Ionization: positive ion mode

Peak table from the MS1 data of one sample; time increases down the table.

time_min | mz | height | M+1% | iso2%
7.03 | 291.136 | 5.5e3 | - | -
7.03 | 958.544 | 5.5e3 | 46 | -
7.03 | 459.216 | 4.8e3 | - | -
7.03 | 769.913 | 4.4e3 | - | -
7.03 | 495.239 | 4.2e3 | - | -
7.03 | 311.603 | 4.0e3 | - | -
7.03 | 589.178 | 3.8e3 | - | -
7.03 | 480.404 | 2.6e4 | 26 | -
7.03 | 464.536 | 2.4e4 | - | -
7.03 | 985.612 | 2.1e4 | 58 | 22
7.03 | 500.245 | 1.5e4 | - | -
7.03 | 290.139 | 1.2e4 | - | -
7.03 | 421.270 | 1.1e4 | 25 | -
7.03 | 493.811 | 1.1e4 | 77 | -
7.03 | 530.255 | 7.7e3 | 35 | -
7.03 | 940.533 | 5.8e3 | 42 | -
7.03 | 252.649 | 5.6e3 | 42 | -
7.03 | 270.625 | 5.2e3 | - | -
7.03 | 577.250 | 5.0e3 | - | -
7.03 | 503.290 | 4.2e3 | - | -
7.03 | 443.252 | 4.2e3 | - | -
7.03 | 752.940 | 4.1e3 | 88 | -
7.03 | 367.179 | 3.5e3 | 47 | -
7.03 | 274.161 | 3.3e3 | - | -
7.04 | 273.163 | 1.6e4 | - | -
7.04 | 271.980 | 6.8e3 | - | -
7.04 | 556.443 | 4.1e3 | - | -
7.04 | 773.964 | 3.4e3 | 82 | -
7.05 | 781.951 | 8.1e3 | 79 | -
7.05 | 550.287 | 5.4e3 | 59 | -
7.05 | 514.333 | 2.1e4 | 62 | -
7.05 | 531.307 | 1.6e4 | 52 | -
7.05 | 541.294 | 1.3e4 | 50 | -
7.05 | 500.799 | 5.5e3 | - | -
7.05 | 491.795 | 3.9e3 | 53 | -
7.05 | 532.807 | 3.5e3 | - | -
7.05 | 510.772 | 3.3e3 | 57 | -
7.05 | 519.752 | 3.2e3 | - | -
7.06 | 627.469 | 2.6e4 | 28 | -
7.06 | 526.174 | 1.4e4 | - | -
7.06 | 184.072 | 1.2e4 | - | -
7.06 | 533.307 | 7.3e3 | 47 | -
7.06 | 291.646 | 6.6e3 | 42 | -
7.06 | 794.992 | 5.9e3 | 85 | -
7.06 | 283.661 | 5.1e3 | - | -
7.06 | 312.161 | 4.5e3 | - | -
7.06 | 177.957 | 4.4e3 | - | -
7.06 | 290.665 | 2.9e4 | 27 | -
7.06 | 282.669 | 1.8e4 | - | -
7.06 | 552.331 | 1.4e4 | 45 | -
7.06 | 294.187 | 1.1e4 | 47 | -
7.06 | 535.356 | 1.0e4 | 92 | -
7.06 | 805.025 | 9.0e3 | 93 | -
7.06 | 554.331 | 9.0e3 | 63 | -
7.06 | 311.163 | 8.5e3 | - | -
7.06 | 808.028 | 8.1e3 | 61 | -
7.06 | 839.525 | 3.7e3 | 88 | -
7.06 | 375.214 | 3.5e3 | 56 | -
7.06 | 619.295 | 3.4e3 | - | -
7.07 | 530.378 | 2.2e4 | - | -
7.07 | 592.345 | 1.2e4 | 33 | 18
7.07 | 554.336 | 1.1e4 | 51 | -
7.07 | 303.192 | 7.1e3 | 47 | -
7.07 | 283.179 | 5.3e3 | - | -
7.07 | 630.306 | 5.3e3 | - | -
7.07 | 546.899 | 4.2e3 | - | -
7.07 | 299.653 | 3.4e3 | - | -
7.07 | 580.288 | 3.3e3 | - | -
7.07 | 290.669 | 2.6e4 | 30 | -
7.07 | 323.638 | 1.9e4 | 29 | -
7.07 | 646.279 | 1.3e4 | 46 | 26
7.07 | 332.626 | 8.5e3 | - | -
7.07 | 315.650 | 7.1e3 | 38 | -
7.07 | 512.416 | 6.2e3 | 25 | -
7.07 | 333.624 | 4.1e3 | 31 | -
7.08 | 631.329 | 2.5e4 | 22 | -
7.08 | 625.312 | 1.4e4 | - | -
7.08 | 626.302 | 1.0e4 | 22 | 28
7.08 | 614.338 | 9.5e3 | 31 | -
7.08 | 370.366 | 8.8e3 | 25 | -
7.08 | 735.416 | 4.6e3 | - | -
7.08 | 467.301 | 5.2e3 | - | -
7.08 | 600.403 | 3.7e3 | 36 | -
7.09 | 468.390 | 6.0e3 | - | -
7.09 | 473.345 | 3.5e3 | - | -
7.10 | 478.327 | 5.8e3 | - | -
7.10 | 429.317 | 5.2e3 | - | -
7.11 | 442.389 | 4.9e3 | 31 | -
7.11 | 485.261 | 6.3e3 | 21 | -
7.11 | 255.945 | 5.4e3 | - | -
7.11 | 468.441 | 4.5e3 | - | -
7.12 | 214.918 | 1.7e4 | - | -
7.12 | 143.995 | 9.0e3 | - | -
7.12 | 501.231 | 4.0e3 | - | -
7.12 | 280.263 | 3.3e3 | - | -
7.13 | 385.292 | 4.1e3 | - | -
7.13 | 273.646 | 1.1e4 | 28 | -
7.13 | 490.329 | 7.8e3 | 29 | -
7.13 | 167.012 | 7.7e3 | - | -
7.13 | 217.104 | 5.7e3 | - | -
7.13 | 297.239 | 4.5e3 | 19 | -
7.13 | 441.297 | 3.6e3 | - | -
7.14 | 530.321 | 2.3e4 | 22 | -
7.14 | 367.320 | 7.8e3 | 27 | -
7.14 | 503.242 | 6.2e3 | - | -
7.14 | 467.331 | 5.4e3 | - | -
7.14 | 239.966 | 4.2e3 | - | -
7.15 | 425.266 | 1.6e4 | 24 | -
7.15 | 403.282 | 6.2e3 | 23 | -
7.15 | 128.019 | 5.8e3 | - | -
7.15 | 371.765 | 5.6e3 | 56 | -
7.15 | 255.942 | 5.0e3 | - | -
7.15 | 221.120 | 3.5e3 | - | -
7.15 | 294.670 | 1.8e4 | 36 | -
7.15 | 634.340 | 4.9e3 | 38 | -
7.15 | 400.272 | 4.0e3 | - | -
7.16 | 488.357 | 2.3e4 | - | -
7.16 | 232.890 | 3.3e3 | - | -
7.16 | 255.945 | 5.4e3 | - | -
7.17 | 450.313 | 5.0e3 | - | -
7.17 | 118.121 | 1.4e4 | - | -
7.17 | 229.139 | 4.2e3 | - | -
7.17 | 273.914 | 4.1e3 | - | -
7.18 | 472.363 | 3.7e3 | - | -
7.18 | 217.104 | 6.1e3 | - | -
7.18 | 239.966 | 4.1e3 | - | -
7.18 | 201.974 | 3.3e3 | - | -
7.19 | 564.261 | 2.5e4 | 23 | -
7.19 | 282.635 | 1.8e4 | - | -
7.19 | 582.234 | 5.8e3 | 31 | 40
7.19 | 229.142 | 4.1e3 | - | -
7.19 | 165.989 | 8.5e3 | - | -
7.19 | 125.086 | 5.8e3 | - | -
7.19 | 586.243 | 4.1e3 | 27 | -
7.19 | 570.276 | 3.8e3 | - | -
7.20 | 354.294 | 4.6e3 | - | -
7.20 | 471.132 | 4.6e3 | - | -
7.20 | 409.166 | 6.9e3 | - | -
7.20 | 258.130 | 3.7e3 | - | -
7.21 | 359.150 | 2.9e4 | 22 | 37
7.21 | 325.201 | 1.4e4 | 31 | 21
7.21 | 118.064 | 1.1e4 | - | -
7.21 | 347.196 | 7.0e3 | 23 | -
7.21 | 285.221 | 2.1e4 | 20 | -
7.21 | 806.564 | 1.2e4 | 37 | -
7.21 | 832.581 | 8.6e3 | 44 | -
7.21 | 422.727 | 7.5e3 | 36 | -
7.21 | 267.210 | 7.0e3 | - | -
7.21 | 834.596 | 6.5e3 | - | -
7.21 | 893.557 | 6.2e3 | - | -
7.21 | 741.532 | 5.2e3 | - | -
7.21 | 454.388 | 4.6e3 | 32 | -
7.21 | 431.714 | 4.4e3 | 49 | -
7.21 | 796.582 | 4.3e3 | 41 | -
7.21 | 766.573 | 3.4e3 | - | -
7.21 | 835.665 | 3.4e3 | - | -
7.21 | 414.737 | 3.3e3 | - | -
7.22 | 567.270 | 8.0e3 | - | -
7.22 | 865.531 | 3.9e3 | - | -
7.22 | 632.430 | 3.8e3 | 65 | -
7.22 | 604.429 | 3.6e3 | 45 | -
7.22 | 253.649 | 2.2e4 | 24 | -
7.22 | 550.282 | 2.0e4 | - | -
7.22 | 504.779 | 7.0e3 | 42 | -
7.22 | 244.654 | 6.6e3 | 39 | -
7.22 | 751.394 | 4.9e3 | 43 | -
7.22 | 507.242 | 4.3e3 | - | -
7.22 | 746.599 | 3.9e3 | - | -
7.22 | 300.288 | 3.8e3 | - | -
7.23 | 488.537 | 2.9e4 | - | -
7.23 | 931.647 | 2.7e4 | 43 | 25
7.23 | 467.938 | 2.3e4 | - | -
7.23 | 466.942 | 2.3e4 | - | -
7.23 | 477.314 | 1.5e4 | 47 | -
7.23 | 468.562 | 1.1e4 | 12 | -
7.23 | 502.260 | 1.1e4 | 19 | -
7.23 | 478.321 | 1.0e4 | 36 | -
7.23 | 953.622 | 9.8e3 | 57 | 43
7.23 | 987.570 | 9.6e3 | 48 | 67
7.23 | 282.143 | 8.4e3 | - | -
7.23 | 425.300 | 8.1e3 | - | -
7.23 | 469.116 | 6.5e3 | - | -
7.23 | 447.281 | 5.9e3 | - | -
7.23 | 736.935 | 5.9e3 | 124 | -
7.23 | 926.553 | 5.5e3 | - | -
7.23 | 991.578 | 5.3e3 | 45 | 26
7.23 | 563.272 | 5.2e3 | - | -
7.23 | 514.264 | 4.9e3 | 55 | -
7.23 | 496.287 | 4.8e3 | 71 | -
7.23 | 774.596 | 3.9e3 | - | -
7.23 | 479.243 | 3.3e3 | - | -
7.23 | 745.922 | 3.2e3 | 69 | -
7.24 | 312.325 | 2.9e4 | 19 | -
7.24 | 448.318 | 2.8e4 | - | -
7.24 | 450.334 | 2.7e4 | 20 | -
7.24 | 484.250 | 2.0e4 | - | -
7.24 | 392.291 | 1.7e4 | 22 | -
7.24 | 463.252 | 1.0e4 | 23 | -
7.24 | 261.646 | 8.9e3 | 25 | -
7.24 | 265.166 | 8.4e3 | 49 | -
7.24 | 513.264 | 7.7e3 | 55 | -
7.24 | 812.611 | 6.9e3 | - | -
7.24 | 423.285 | 6.7e3 | - | -
7.24 | 975.611 | 6.5e3 | 40 | -
7.24 | 716.593 | 5.5e3 | 58 | 44
7.24 | 561.251 | 5.5e3 | 34 | -
7.24 | 471.832 | 5.4e3 | 70 | -
7.24 | 271.616 | 4.7e3 | - | -
7.24 | 552.294 | 4.0e3 | - | -
7.24 | 262.633 | 4.0e3 | - | -
7.24 | 774.610 | 3.9e3 | - | -
7.24 | 534.302 | 1.1e4 | 40 | 27
7.25 | 551.290 | 5.6e3 | - | -
7.25 | 274.171 | 4.8e3 | - | -
7.25 | 603.924 | 3.7e3 | - | -
7.25 | 473.299 | 9.8e3 | 17 | -
7.25 | 507.332 | 7.7e3 | 53 | -
7.25 | 733.399 | 5.4e3 | 48 | -
7.26 | 274.673 | 1.6e4 | 29 | -
7.26 | 867.541 | 1.5e4 | 41 | 12
7.26 | 510.622 | 1.4e4 | - | -
7.26 | 865.524 | 4.3e3 | 56 | -
7.26 | 294.618 | 3.9e3 | - | -
7.26 | 217.104 | 3.6e3 | - | -
7.26 | 572.263 | 6.4e3 | - | -
7.26 | 824.550 | 3.9e3 | - | -
7.26 | 728.572 | 3.3e3 | - | -
7.26 | 617.350 | 3.2e3 | - | -
7.27 | 374.302 | 4.5e3 | 22 | -
7.27 | 594.345 | 3.5e3 | - | -
7.27 | 104.106 | 2.0e4 | 5 | -
7.27 | 388.392 | 7.1e3 | 30 | -
7.27 | 445.122 | 4.8e3 | 42 | 33
7.27 | 282.277 | 3.5e3 | - | -
7.28 | 485.112 | 1.6e4 | 39 | 23
7.28 | 496.340 | 4.6e3 | - | -
7.29 | 279.233 | 1.4e4 | - | -
7.29 | 317.180 | 5.6e3 | 22 | -
7.31 | 751.410 | 9.6e3 | - | -
7.32 | 514.326 | 2.3e4 | 23 | -
7.32 | 482.417 | 1.9e4 | 25 | -
7.32 | 265.650 | 7.1e3 | 27 | -
7.32 | 530.292 | 4.8e3 | 25 | -
7.32 | 487.250 | 3.7e3 | - | -
7.33 | 214.918 | 8.5e3 | - | -
7.33 | 263.237 | 6.7e3 | - | -
7.33 | 377.265 | 6.2e3 | 24 | -
7.33 | 439.235 | 5.3e3 | 25 | -
7.34 | 536.407 | 9.3e3 | - | -
7.34 | 337.273 | 6.2e3 | - | -
7.34 | 355.283 | 4.9e3 | - | -
7.34 | 538.339 | 4.6e3 | - | -
7.35 | 335.151 | 5.1e3 | 18 | -
7.36 | 273.914 | 3.4e3 | - | -
7.37 | 143.959 | 8.1e3 | - | -
7.37 | 229.142 | 4.4e3 | - | -
7.37 | 362.237 | 3.7e3 | - | -
7.37 | 184.985 | 1.1e4 | - | -
7.37 | 399.768 | 9.8e3 | - | -
7.37 | 344.261 | 3.2e3 | - | -
7.38 | 340.392 | 6.5e3 | - | -
7.38 | 326.305 | 6.0e3 | 23 | -
7.38 | 186.981 | 4.8e3 | - | -
7.38 | 125.083 | 6.3e3 | - | -
7.39 | 493.316 | 1.5e4 | 27 | -
7.39 | 361.234 | 1.4e4 | - | -
7.39 | 225.911 | 6.3e3 | - | -
7.39 | 273.917 | 3.4e3 | - | -
7.40 | 134.117 | 6.6e3 | - | -
7.40 | 774.595 | 3.9e3 | - | -
7.40 | 201.975 | 3.5e3 | - | -
7.40 | 229.139 | 4.6e3 | - | -
7.40 | 472.366 | 4.6e3 | 33 | -
7.40 | 133.063 | 3.9e3 | - | -
7.40 | 145.954 | 3.3e3 | - | -
7.41 | 516.389 | 3.3e3 | - | -
7.41 | 735.416 | 2.0e4 | 36 | 11
7.41 | 118.121 | 1.7e4 | - | -
7.41 | 478.327 | 8.2e3 | 24 | -
7.41 | 751.395 | 3.9e3 | - | -
7.41 | 518.319 | 3.5e3 | - | -
7.42 | 496.339 | 1.7e4 | 20 | -
7.42 | 472.360 | 4.4e3 | - | -
7.42 | 400.272 | 4.2e3 | - | -
7.43 | 494.357 | 7.7e3 | 22 | -
7.43 | 337.104 | 3.7e3 | - | -
7.43 | 570.455 | 3.3e3 | - | -
7.44 | 538.386 | 1.7e4 | 24 | -
7.44 | 125.086 | 6.5e3 | - | -
7.44 | 149.081 | 4.4e3 | - | -
7.45 | 560.370 | 6.9e3 | 28 | -
7.46 | 536.407 | 4.8e3 | - | -
7.46 | 497.153 | 4.3e3 | 27 | -
7.46 | 526.430 | 3.9e3 | - | -
7.46 | 805.553 | 3.8e3 | - | -
7.47 | 781.552 | 2.3e4 | - | -
7.47 | 435.180 | 1.4e4 | 21 | -
7.47 | 293.224 | 1.4e4 | 23 | -
7.47 | 329.574 | 1.3e4 | - | -
7.47 | 727.566 | 1.2e4 | 26 | -
7.47 | 518.360 | 1.1e4 | 27 | 12
7.47 | 717.415 | 1.1e4 | 40 | -
7.47 | 756.549 | 1.1e4 | 30 | -
7.47 | 735.393 | 9.4e3 | 41 | 41
7.47 | 807.567 | 6.9e3 | - | -
7.47 | 796.588 | 6.5e3 | - | -
7.47 | 766.574 | 5.8e3 | - | -
7.47 | 382.166 | 5.8e3 | - | -
7.47 | 453.158 | 4.7e3 | 28 | -
7.47 | 452.172 | 4.6e3 | - | -
7.47 | 383.165 | 4.2e3 | - | -
7.47 | 754.538 | 4.2e3 | 32 | -
7.47 | 245.151 | 3.8e3 | - | -
7.47 | 742.534 | 3.8e3 | 33 | -
7.47 | 424.169 | 3.6e3 | - | -
7.47 | 410.254 | 3.3e3 | 37 | -
7.47 | 269.227 | 4.7e3 | - | -
7.47 | 766.566 | 4.5e3 | - | -
7.47 | 128.061 | 4.4e3 | - | -
7.47 | 115.054 | 3.5e3 | - | -
7.47 | 419.203 | 3.4e3 | 40 | -
7.47 | 273.183 | 3.3e3 | - | -
7.48 | 118.065 | 1.3e4 | - | -
7.48 | 247.167 | 5.0e3 | - | -
7.48 | 645.294 | 3.8e3 | 37 | -
7.48 | 515.125 | 3.3e3 | - | -
7.48 | 480.343 | 2.4e4 | 19 | -
7.48 | 502.328 | 4.5e3 | 27 | -
7.49 | 217.104 | 5.3e3 | - | -
7.49 | 383.278 | 4.5e3 | - | -
7.49 | 562.423 | 3.9e3 | 38 | -
7.49 | 679.418 | 4.6e3 | 48 | -
7.49 | 342.307 | 4.1e3 | - | -
7.50 | 639.282 | 7.3e3 | - | -
7.51 | 255.946 | 5.3e3 | - | -
7.51 | 151.034 | 4.7e3 | - | -
7.51 | 623.314 | 2.7e4 | 25 | -
7.51 | 583.322 | 2.4e4 | 25 | -
7.51 | 341.304 | 2.0e4 | - | -
7.51 | 118.121 | 1.4e4 | - | -
7.51 | 565.312 | 1.2e4 | 28 | -
7.51 | 400.768 | 3.3e3 | - | -
7.52 | 256.263 | 1.6e4 | 15 | -
7.52 | 407.259 | 3.4e3 | - | -
7.52 | 343.286 | 1.0e4 | - | -
7.53 | 125.082 | 6.5e3 | - | -
7.53 | 546.486 | 4.4e3 | 41 | -
7.53 | 645.299 | 4.0e3 | - | -
7.54 | 376.317 | 3.6e3 | 41 | -
7.54 | 142.984 | 5.6e3 | - | -
7.54 | 378.297 | 4.5e3 | - | -
7.54 | 336.236 | 3.2e3 | - | -
7.55 | 352.177 | 2.6e4 | 19 | 36
7.55 | 311.152 | 2.3e4 | 21 | 34
7.55 | 219.210 | 1.5e4 | 16 | -
7.55 | 334.203 | 1.1e4 | - | -
7.55 | 293.177 | 8.5e3 | - | -
7.55 | 318.225 | 8.2e3 | 30 | -
7.55 | 255.232 | 5.7e3 | - | -
7.56 | 360.210 | 7.3e3 | 65 | -
7.56 | 755.494 | 6.7e3 | - | -
7.56 | 455.181 | 2.7e4 | 24 | -
7.56 | 721.190 | 2.5e4 | - | -
7.56 | 473.416 | 2.0e4 | - | -
7.56 | 796.548 | 1.8e4 | 40 | -
7.56 | 377.185 | 1.7e4 | 48 | -
7.56 | 742.775 | 1.7e4 | - | -
7.56 | 159.076 | 1.5e4 | 8 | -
7.56 | 753.360 | 1.3e4 | 37 | 38
7.56 | 804.399 | 9.9e3 | 40 | -
7.56 | 325.138 | 9.3e3 | - | -
7.56 | 378.184 | 8.2e3 | 39 | -
7.56 | 703.449 | 7.4e3 | - | -
7.56 | 585.319 | 4.4e3 | 33 | -
7.57 | 529.253 | 7.5e3 | 32 | -
7.57 | 582.369 | 4.7e3 | - | -
7.58 | 740.485 | 3.3e3 | - | -
7.58 | 739.399 | 4.4e3 | - | -
7.58 | 386.255 | 3.5e3 | - | -
7.59 | 669.418 | 2.3e4 | 34 | 9
7.59 | 259.170 | 1.7e4 | 20 | -
7.59 | 717.678 | 1.3e4 | - | -
7.59 | 207.137 | 9.8e3 | - | -
7.59 | 627.534 | 5.8e3 | 41 | -
7.59 | 343.787 | 5.6e3 | - | -
7.59 | 703.844 | 5.4e3 | - | -
7.59 | 757.377 | 5.4e3 | 37 | -
7.59 | 605.550 | 5.4e3 | 39 | -
7.59 | 359.165 | 4.6e3 | - | -
7.59 | 115.053 | 4.5e3 | - | -
7.59 | 223.167 | 4.5e3 | - | -
7.59 | 131.085 | 4.2e3 | - | -
7.59 | 135.117 | 4.1e3 | - | -
7.59 | 429.156 | 3.8e3 | - | -
7.59 | 191.180 | 3.3e3 | - | -
7.59 | 653.438 | 3.2e3 | 51 | -
7.59 | 782.851 | 2.1e4 | - | -
7.59 | 235.169 | 2.1e4 | - | -
7.59 | 850.552 | 1.9e4 | 41 | -
7.59 | 687.388 | 1.8e4 | 37 | 41
